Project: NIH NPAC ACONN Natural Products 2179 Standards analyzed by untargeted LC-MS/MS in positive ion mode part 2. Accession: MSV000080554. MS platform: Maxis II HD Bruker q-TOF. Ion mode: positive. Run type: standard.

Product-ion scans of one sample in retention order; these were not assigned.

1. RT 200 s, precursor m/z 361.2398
strong (>30%): 107.049 123.117 123.890 134.977 152.987 159.104 171.118 177.056 180.984 222.941 228.114 259.006 301.948 304.090 310.944 359.126
medium (5-30%): 242.946

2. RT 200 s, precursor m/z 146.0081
strong (>30%): 95.010 95.997 104.014
medium (5-30%): 77.988 78.993 79.016 86.004 86.982 86.994 90.949 116.011 117.902 125.010 128.969 130.937 136.914
weak (<5%): 103.924

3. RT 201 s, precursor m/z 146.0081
strong (>30%): 95.009 104.014
medium (5-30%): 72.936 76.997 77.990 86.004 86.990 89.904 96.001 107.952 114.974 116.008 116.910 125.010 132.922 134.920 138.974 139.942

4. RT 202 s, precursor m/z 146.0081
strong (>30%): 86.003 86.994 95.008 97.002 99.006 104.020 116.007
medium (5-30%): 77.986 78.967 85.969 87.996 92.034 96.000 108.963 116.908 118.907 119.013 124.936

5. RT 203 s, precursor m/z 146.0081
strong (>30%): 77.987 86.991 95.009 104.015
medium (5-30%): 70.956 87.987 89.901 95.998 97.006 98.987 99.006 105.908 109.979 116.006 116.913 116.974 125.011 134.918

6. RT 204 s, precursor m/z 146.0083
strong (>30%): 86.993 95.009 104.013
medium (5-30%): 76.995 77.974 77.989 86.003 87.998 91.948 95.999 97.002 99.005 102.952 105.012 106.994 108.957 130.046 141.917

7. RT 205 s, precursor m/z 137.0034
strong (>30%): 86.992 95.009 95.998 104.015
medium (5-30%): 74.014 77.986 86.002 87.993 97.005 98.982 99.002 102.953 106.999 109.004 116.996 124.987
weak (<5%): 91.974 97.993

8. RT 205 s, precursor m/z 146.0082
strong (>30%): 77.992 95.010 95.998 104.013
medium (5-30%): 76.997 86.002 86.996 89.942 94.985 96.075 103.993 105.917 106.980 106.999 113.020 116.008 116.983 125.013

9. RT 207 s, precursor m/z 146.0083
strong (>30%): 86.001 95.009 104.015
medium (5-30%): 74.976 77.987 86.994 87.995 89.951 95.997 104.933 107.952 114.987 116.908 116.951 125.012 134.918 136.921

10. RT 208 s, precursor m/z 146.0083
strong (>30%): 86.993 95.010 96.000 97.006
medium (5-30%): 70.959 77.985 86.002 96.989 98.936 99.005 104.016 108.949 125.011 134.918 134.974 136.938

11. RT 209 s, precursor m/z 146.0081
strong (>30%): 77.985 86.993 95.009 96.000
medium (5-30%): 83.912 86.006 90.951 99.008 104.016 112.956 116.004 118.907 119.920 126.929 134.917

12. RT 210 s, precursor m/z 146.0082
strong (>30%): 86.005 95.010
medium (5-30%): 77.982 86.091 86.993 90.951 96.002 96.013 100.984 104.014 104.069 136.921 140.930
weak (<5%): 130.977

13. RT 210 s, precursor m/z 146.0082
strong (>30%): 95.009 104.015
medium (5-30%): 78.013 86.005 87.000 87.997 95.996 97.003 100.944 101.000 116.003 117.920 119.008 121.908 134.919
weak (<5%): 90.945 105.003 125.003

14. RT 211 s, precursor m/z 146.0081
strong (>30%): 95.010
medium (5-30%): 70.958 71.927 74.874 86.000 86.992 88.995 90.947 95.996 97.003 104.012 106.049 115.981 116.006 117.013

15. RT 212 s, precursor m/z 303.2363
strong (>30%): 91.054 135.081 159.120 187.148 285.216
medium (5-30%): 107.087 109.101 119.087 121.104 123.115 129.070 131.089 145.102 149.135 156.092 161.138 177.166 205.148

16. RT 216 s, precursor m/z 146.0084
strong (>30%): 86.003 95.009
medium (5-30%): 70.981 85.985 86.993 87.908 104.016 107.965 116.007 119.000 125.000 132.927 134.922 134.980 135.922
weak (<5%): 125.136

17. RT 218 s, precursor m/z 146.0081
strong (>30%): 86.993 95.011 97.003 104.015
medium (5-30%): 70.957 77.934 88.897 90.952 94.995 102.955 116.912 118.908 134.920

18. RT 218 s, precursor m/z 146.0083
strong (>30%): 86.003 86.994 90.945 95.009 96.000 104.015 116.011 134.922
medium (5-30%): 76.982 87.927 87.992 102.950 103.996 105.888 107.968 108.001 116.904 137.930

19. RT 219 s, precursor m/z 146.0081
strong (>30%): 86.004 86.992 95.006 95.999 104.017 116.005
medium (5-30%): 87.102 87.905 87.927 90.930 98.989 105.012 116.998 117.924 125.965 130.964 134.925

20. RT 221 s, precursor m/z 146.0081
strong (>30%): 86.004 86.994 94.985 95.009
medium (5-30%): 70.961 86.941 87.927 95.998 97.004 99.991 100.947 116.909 126.010 134.920

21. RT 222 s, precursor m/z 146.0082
strong (>30%): 86.991 95.010 96.991 104.014
medium (5-30%): 76.999 86.016 87.996 95.997 107.003 116.004 122.969 125.013 128.972

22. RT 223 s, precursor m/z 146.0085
strong (>30%): 90.945 95.011 116.007
medium (5-30%): 71.927 86.992 88.064 96.001 97.001 103.979 104.016 118.940 122.958 124.990 138.980

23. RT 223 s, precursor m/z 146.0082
strong (>30%): 77.991 85.973 86.992 95.010 95.998 104.015 108.009 109.014
medium (5-30%): 78.013 86.001 88.913 88.953 90.946 108.960

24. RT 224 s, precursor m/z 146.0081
strong (>30%): 77.994 86.002 86.992 95.008 95.998 104.013 134.918
medium (5-30%): 70.924 87.123 97.008 98.939 99.009 118.943 125.014 137.933

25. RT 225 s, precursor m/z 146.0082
strong (>30%): 86.991 88.967 93.935 95.997 104.015
medium (5-30%): 72.941 86.001 88.909 94.944 95.007 100.998 107.905 108.959 125.014 134.922

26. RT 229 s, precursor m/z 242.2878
strong (>30%): 242.287
medium (5-30%): 84.961 85.100 102.970 154.803 157.001 181.989 200.017
weak (<5%): 71.081 85.962 162.973 164.981 172.993 184.983

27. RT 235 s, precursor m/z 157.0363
strong (>30%): 79.020 95.010
medium (5-30%): 86.003 104.014
weak (<5%): 86.992 88.002 92.951 97.937 146.033

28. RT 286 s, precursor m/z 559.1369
strong (>30%): 559.134
weak (<5%): 93.069 131.001 140.901 146.916 152.949 153.960 171.016 180.135 234.225 264.928 306.023 331.777 431.780 432.312 433.124 493.215 502.392

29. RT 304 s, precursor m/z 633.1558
strong (>30%): 633.154
weak (<5%): 169.055 225.057 227.047 287.016 299.060 300.070 301.061 302.058 357.072 359.063 372.946 375.093

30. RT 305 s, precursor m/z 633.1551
strong (>30%): 633.154
weak (<5%): 90.063 125.058 219.135 220.216 228.037 229.040 286.024 292.257 372.180 377.093 399.292 418.684 433.071 460.427 588.279 588.529 617.487
